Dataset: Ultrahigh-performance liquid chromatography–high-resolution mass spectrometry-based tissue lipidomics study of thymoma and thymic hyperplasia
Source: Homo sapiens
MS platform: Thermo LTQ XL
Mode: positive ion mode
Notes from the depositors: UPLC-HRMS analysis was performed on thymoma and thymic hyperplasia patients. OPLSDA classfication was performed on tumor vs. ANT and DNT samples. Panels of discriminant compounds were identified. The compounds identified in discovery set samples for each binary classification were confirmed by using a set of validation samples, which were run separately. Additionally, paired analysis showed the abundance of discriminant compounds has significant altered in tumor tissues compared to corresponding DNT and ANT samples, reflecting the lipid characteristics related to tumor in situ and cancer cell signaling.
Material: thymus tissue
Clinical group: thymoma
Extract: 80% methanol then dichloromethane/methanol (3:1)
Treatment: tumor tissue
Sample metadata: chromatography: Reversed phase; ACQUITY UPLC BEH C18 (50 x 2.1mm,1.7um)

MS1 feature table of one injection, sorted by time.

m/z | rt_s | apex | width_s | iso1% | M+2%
790.688 | 865 | 5.8e4 | 8 | 26 | -
792.670 | 866 | 1.7e4 | 23 | 56 | -
198.304 | 866 | 1.7e4 | 5 | - | -
873.639 | 866 | 1.4e4 | 13 | - | -
200.164 | 866 | 1.3e4 | 12 | - | -
186.044 | 867 | 8.0e4 | 151 | - | -
648.592 | 867 | 3.1e4 | 9 | 45 | -
674.607 | 868 | 2.1e4 | 9 | 46 | -
766.655 | 868 | 1.9e4 | 28 | 47 | -
850.666 | 869 | 2.3e4 | 13 | 47 | -
813.660 | 869 | 1.2e4 | 11 | - | -
598.576 | 870 | 2.3e4 | 48 | 39 | -
189.102 | 871 | 5.6e4 | 127 | - | -
800.660 | 871 | 1.1e4 | 14 | - | -
833.709 | 872 | 3.1e4 | 9 | 54 | -
384.336 | 872 | 2.8e4 | 21 | - | -
811.668 | 872 | 1.3e4 | 9 | - | -
200.168 | 872 | 1.2e4 | 9 | - | -
752.639 | 872 | 1.1e4 | 40 | - | -
634.614 | 873 | 8.2e4 | 7 | 36 | 7
422.303 | 873 | 6.8e4 | 123 | - | -
642.605 | 873 | 1.6e4 | 6 | 47 | -
802.669 | 874 | 5.0e4 | 8 | 50 | 17
619.526 | 874 | 4.3e4 | 9 | 31 | -
828.684 | 875 | 7.6e4 | 15 | 45 | 12
635.500 | 875 | 1.7e4 | 8 | 40 | -
904.714 | 876 | 5.1e4 | 14 | 56 | -
776.652 | 876 | 3.5e4 | 9 | 42 | 22
774.564 | 876 | 2.7e4 | 66 | - | -
384.370 | 876 | 1.3e4 | 13 | - | -
780.633 | 876 | 1.3e4 | 53 | - | -
565.565 | 876 | 1.2e4 | 16 | - | -
423.306 | 877 | 1.2e4 | 69 | - | -
200.167 | 877 | 1.2e4 | 20 | - | -
661.517 | 878 | 8.7e4 | 7 | 29 | -
656.582 | 878 | 2.2e4 | 21 | - | -
814.559 | 878 | 1.2e4 | 58 | - | -
384.338 | 879 | 2.4e4 | 23 | - | -
338.330 | 879 | 1.7e4 | 15 | 30 | -
784.621 | 879 | 4.3e4 | 17 | 48 | 14
384.357 | 879 | 3.0e4 | 33 | 20 | -
860.651 | 879 | 1.2e4 | 9 | 49 | -
854.699 | 880 | 5.5e4 | 14 | 50 | 13
694.634 | 880 | 2.4e4 | 8 | 46 | -
671.558 | 880 | 1.9e4 | 8 | 44 | -
687.531 | 881 | 1.4e4 | 7 | 38 | -
338.335 | 881 | 1.2e4 | 18 | - | -
677.691 | 881 | 1.2e4 | 9 | 40 | -
407.332 | 882 | 4.7e4 | 117 | - | -
692.618 | 882 | 2.2e4 | 14 | 43 | -
651.675 | 882 | 1.7e4 | 7 | 27 | -
708.511 | 883 | 5.4e4 | 46 | 47 | -
812.542 | 883 | 1.3e4 | 64 | - | -
815.719 | 884 | 1.3e4 | 6 | - | -
810.637 | 885 | 5.5e4 | 10 | 51 | 18
844.678 | 886 | 5.9e4 | 13 | 49 | -
384.331 | 886 | 1.3e4 | 13 | - | -
630.618 | 887 | 6.8e4 | 11 | 36 | -
198.299 | 887 | 1.8e4 | 11 | - | -
686.583 | 887 | 1.7e4 | 12 | 58 | -
818.662 | 887 | 1.1e4 | 8 | 47 | -
670.610 | 888 | 9.1e4 | 11 | 40 | 7
787.603 | 888 | 1.3e4 | 17 | - | -
682.486 | 888 | 1.2e4 | 29 | - | -
1031.967 | 889 | 3.3e4 | 11 | 58 | 27
920.709 | 889 | 2.2e4 | 9 | 64 | -
198.301 | 889 | 1.8e4 | 5 | - | -
1054.953 | 889 | 1.7e4 | 13 | - | -
674.644 | 890 | 2.9e4 | 7 | 44 | -
663.453 | 890 | 1.7e4 | 36 | 61 | -
200.171 | 890 | 1.4e4 | 5 | - | -
648.598 | 890 | 1.3e4 | 6 | - | -
622.613 | 891 | 8.5e4 | 7 | 40 | 6
894.693 | 891 | 3.5e4 | 7 | 52 | -
885.661 | 891 | 2.4e4 | 9 | 58 | 15
1046.792 | 891 | 1.1e4 | 18 | 60 | -
837.680 | 892 | 3.9e4 | 10 | 50 | 11
896.710 | 892 | 2.6e4 | 10 | 60 | 20
1053.949 | 892 | 2.0e4 | 14 | - | -
682.597 | 893 | 2.4e4 | 6 | 49 | -
836.652 | 893 | 2.3e4 | 8 | 55 | -
708.612 | 893 | 1.6e4 | 11 | 52 | -
223.149 | 893 | 1.3e4 | 42 | - | -
815.667 | 894 | 3.2e4 | 9 | - | -
384.335 | 894 | 2.3e4 | 6 | - | -
816.733 | 894 | 1.8e4 | 12 | - | -
200.168 | 894 | 1.3e4 | 22 | - | -
764.639 | 894 | 1.3e4 | 45 | - | -
772.272 | 894 | 1.0e4 | 18 | - | -
828.646 | 895 | 2.2e4 | 15 | 52 | -
734.628 | 895 | 1.0e4 | 6 | 66 | -
102.091 | 896 | 8.5e4 | 301 | - | -
870.693 | 896 | 5.4e4 | 18 | 61 | -
676.623 | 896 | 1.6e4 | 8 | 58 | -
802.632 | 898 | 5.7e4 | 8 | 42 | 10
852.646 | 898 | 1.7e4 | 6 | 72 | -
906.258 | 899 | 2.5e4 | 6 | 82 | 52
812.697 | 900 | 6.5e4 | 8 | - | -
620.633 | 900 | 1.8e4 | 8 | 63 | -
198.299 | 900 | 1.6e4 | 16 | - | -
794.686 | 900 | 1.1e4 | 21 | - | -
650.645 | 901 | 3.7e4 | 8 | 45 | -
830.716 | 902 | 1.1e4 | 5 | - | -
818.719 | 904 | 2.8e4 | 9 | - | -
311.014 | 905 | 7.7e4 | 116 | - | -
874.652 | 906 | 4.2e4 | 12 | 46 | 16
906.730 | 906 | 2.0e4 | 11 | 51 | -
200.164 | 907 | 1.0e4 | 16 | - | -
636.628 | 907 | 1.0e4 | 9 | - | -
830.699 | 908 | 5.9e4 | 13 | 54 | 15
829.714 | 908 | 3.0e4 | 15 | - | -
122.096 | 908 | 2.2e4 | 39 | - | -
643.605 | 910 | 1.3e4 | 21 | - | -
880.716 | 911 | 9.2e4 | 9 | 39 | 11
170.066 | 911 | 5.0e4 | 118 | - | -
113.107 | 911 | 2.5e4 | 80 | - | -
670.633 | 911 | 1.4e4 | 13 | 31 | -
904.758 | 912 | 1.4e4 | 37 | - | -
694.633 | 912 | 1.2e4 | 8 | 41 | -
647.557 | 912 | 1.1e4 | 20 | - | -
804.682 | 912 | 1.1e4 | 14 | 80 | -
642.602 | 913 | 4.5e4 | 18 | - | -
384.337 | 913 | 2.4e4 | 21 | - | -
836.651 | 913 | 1.9e4 | 7 | - | -
668.618 | 913 | 1.9e4 | 10 | 34 | -
932.790 | 913 | 1.7e4 | 44 | 61 | -
912.763 | 913 | 1.5e4 | 25 | - | -
906.775 | 913 | 1.4e4 | 34 | - | -
429.391 | 913 | 1.4e4 | 15 | - | -
251.144 | 914 | 1.7e4 | 103 | - | -
786.635 | 914 | 1.4e4 | 8 | 47 | -
684.613 | 915 | 2.7e4 | 18 | 57 | -
856.714 | 915 | 2.0e4 | 17 | - | -
125.107 | 915 | 1.7e4 | 63 | - | -
840.685 | 916 | 2.6e4 | 12 | - | -
679.707 | 916 | 1.8e4 | 8 | 51 | -
205.075 | 916 | 1.8e4 | 69 | - | -
198.298 | 916 | 1.3e4 | 13 | - | -
812.655 | 917 | 9.4e4 | 11 | 45 | 10
429.395 | 917 | 1.3e4 | 15 | - | -
764.675 | 919 | 2.5e4 | 8 | 39 | -
841.688 | 919 | 1.4e4 | 16 | - | -
736.645 | 920 | 5.4e4 | 8 | 42 | -
872.709 | 920 | 3.1e4 | 12 | 51 | -
710.628 | 920 | 1.7e4 | 8 | 34 | -
846.291 | 920 | 1.7e4 | 15 | 67 | 51
886.748 | 920 | 1.6e4 | 19 | 56 | -
429.417 | 921 | 1.7e4 | 25 | - | -
273.254 | 921 | 1.3e4 | 87 | - | -
922.724 | 922 | 1.6e4 | 8 | 49 | -
981.278 | 923 | 1.0e4 | 7 | 81 | 44
650.645 | 924 | 9.6e4 | 7 | 33 | 5
250.956 | 924 | 4.0e4 | 65 | - | -
843.729 | 924 | 1.8e4 | 16 | 49 | -
429.421 | 924 | 1.1e4 | 11 | - | -
905.762 | 925 | 1.0e4 | 29 | - | -
888.764 | 926 | 4.6e4 | 21 | 58 | -
384.337 | 926 | 2.7e4 | 13 | - | -
788.675 | 926 | 2.1e4 | 14 | 44 | -
914.779 | 927 | 3.0e4 | 25 | 57 | -
898.724 | 927 | 1.6e4 | 16 | 58 | -
238.144 | 928 | 2.1e4 | 104 | - | -
830.662 | 928 | 2.1e4 | 8 | 45 | -
762.659 | 928 | 1.6e4 | 17 | - | -
120.044 | 928 | 1.1e4 | 100 | - | -
842.721 | 929 | 1.4e4 | 7 | - | -
198.301 | 929 | 1.4e4 | 13 | - | -
814.691 | 930 | 3.3e4 | 12 | - | -
457.436 | 930 | 3.0e4 | 67 | - | -
187.126 | 930 | 1.6e4 | 58 | - | -
111.091 | 930 | 1.5e4 | 47 | - | -
763.663 | 930 | 1.0e4 | 15 | - | -
590.621 | 932 | 1.4e4 | 5 | 34 | -
893.719 | 932 | 1.0e4 | 13 | - | -
916.795 | 933 | 3.9e4 | 38 | - | -
189.097 | 933 | 2.3e4 | 35 | - | -
103.122 | 933 | 1.7e4 | 48 | - | -
862.748 | 933 | 1.3e4 | 37 | 62 | -
230.175 | 934 | 1.3e4 | 95 | - | -
942.810 | 934 | 1.3e4 | 22 | 76 | -
436.341 | 935 | 3.1e4 | 73 | - | -
917.798 | 936 | 2.3e4 | 36 | - | -
910.765 | 936 | 1.3e4 | 6 | 69 | -
903.661 | 936 | 1.2e4 | 6 | 70 | -
116.143 | 938 | 6.5e4 | 69 | - | -
429.396 | 938 | 1.6e4 | 7 | - | -
892.738 | 939 | 5.4e4 | 12 | 53 | 20
115.123 | 939 | 2.0e4 | 66 | - | -
920.768 | 939 | 1.9e4 | 11 | - | -
920.310 | 939 | 1.9e4 | 18 | 82 | 81
712.644 | 941 | 4.3e4 | 11 | 39 | 11
766.691 | 941 | 2.5e4 | 9 | 63 | 26
738.661 | 942 | 6.2e4 | 8 | 38 | 26
130.159 | 942 | 2.3e4 | 63 | - | -
171.149 | 943 | 8.0e4 | 160 | - | -
116.070 | 943 | 4.0e4 | 127 | - | -
114.066 | 943 | 2.2e4 | 39 | - | -
792.707 | 944 | 5.6e4 | 7 | 44 | 10
769.631 | 944 | 1.2e4 | 8 | 55 | -
785.604 | 944 | 1.0e4 | 7 | 57 | -
